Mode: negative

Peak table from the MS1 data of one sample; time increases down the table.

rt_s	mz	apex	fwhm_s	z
940	272.789	2.3e1	7	-
940	655.410	1.8e1	5	-
941	101.933	5.7e1	47	-
941	966.785	4.1e1	4	-
941	118.932	3.7e1	5	-
941	806.621	2.6e1	5	-
942	216.857	5.8e1	9	-
942	713.177	3.3e1	4	-
942	102.939	2.6e1	8	-
942	293.174	2.2e1	6	-
942	197.861	1.8e1	6	-
942	125.929	4.1e1	11	-
942	629.455	2.0e1	4	-
942	705.448	1.5e1	3	-
943	274.790	4.2e1	11	-
943	1120.855	4.9e1	6	-
943	707.463	4.4e1	6	-
943	300.783	1.1e1	3	-
943	1002.257	9.1e0	4	-
944	699.502	2.1e1	8	-
944	383.706	1.4e1	8	-
944	480.385	1.2e1	5	-
944	686.485	2.3e1	4	-
944	926.249	1.9e1	10	-
944	284.787	1.9e1	5	-
944	299.780	1.8e1	5	-
944	260.796	1.2e1	4	-
944	160.922	1.1e1	4	-
945	485.289	4.3e1	5	-
945	276.791	2.4e1	3	-
945	325.184	2.0e1	7	-
945	710.469	3.8e1	7	1
945	283.782	2.1e1	4	-
946	979.767	3.1e1	5	-
946	713.174	3.1e1	4	-
946	805.610	3.6e1	5	-
947	216.853	5.1e1	10	-
947	479.365	3.3e1	3	-
947	465.341	3.7e1	11	-
947	572.425	2.1e1	3	-
948	395.262	3.7e1	6	-
948	967.817	2.6e1	3	-
948	509.324	1.2e1	4	-
949	1121.867	2.9e1	10	-
949	114.937	4.5e1	13	-
949	613.400	4.0e1	3	-
949	615.383	2.6e1	5	-
949	815.508	1.9e1	3	-
949	807.613	1.6e1	3	-
950	357.155	4.1e1	6	-
950	684.497	3.7e1	9	-
950	1106.844	3.3e1	4	-
950	403.165	3.2e1	6	-
950	1133.860	2.6e1	10	-
950	551.079	1.8e1	6	-
950	359.155	1.8e1	5	-
950	383.707	1.7e1	4	-
950	381.280	1.6e1	7	-
951	201.858	5.4e1	20	-
951	451.326	4.8e1	13	-
951	743.464	2.2e1	4	-
951	272.792	2.2e1	5	-
951	686.481	2.0e1	5	-
951	916.698	2.0e1	5	-
951	427.159	1.8e1	4	-
951	255.237	2.4e1	4	-
951	145.924	1.3e1	4	-
952	685.474	5.0e1	5	-
952	816.510	1.4e1	6	-
952	718.972	1.3e1	4	-
952	885.652	9.1e0	5	-
953	118.928	2.9e1	5	-
953	902.663	1.3e1	3	-
953	726.515	1.1e1	4	-
953	176.864	1.5e1	9	-
953	197.858	1.4e1	3	-
953	136.897	1.2e1	6	-
954	485.281	3.9e1	9	-
954	682.450	3.7e1	10	-
954	572.423	3.1e1	7	-
954	217.854	1.6e1	4	-
954	833.629	8.1e0	4	-
954	959.585	1.9e1	7	-
954	466.335	1.1e1	4	-
955	222.844	1.3e1	8	-
955	1105.850	3.3e1	8	1
955	132.926	1.1e1	4	-
956	198.866	2.1e1	6	-
956	613.411	1.6e1	5	-
956	573.411	1.2e1	3	-
956	202.860	1.9e1	10	-
956	1122.886	1.3e1	7	-
956	1033.764	1.2e1	6	-
956	1099.772	9.1e0	5	-
957	283.782	1.8e1	9	-
957	686.473	1.7e1	9	-
957	805.614	4.1e1	11	-
957	697.483	3.0e1	7	-
957	293.177	2.9e1	8	-
957	713.178	2.3e1	7	1
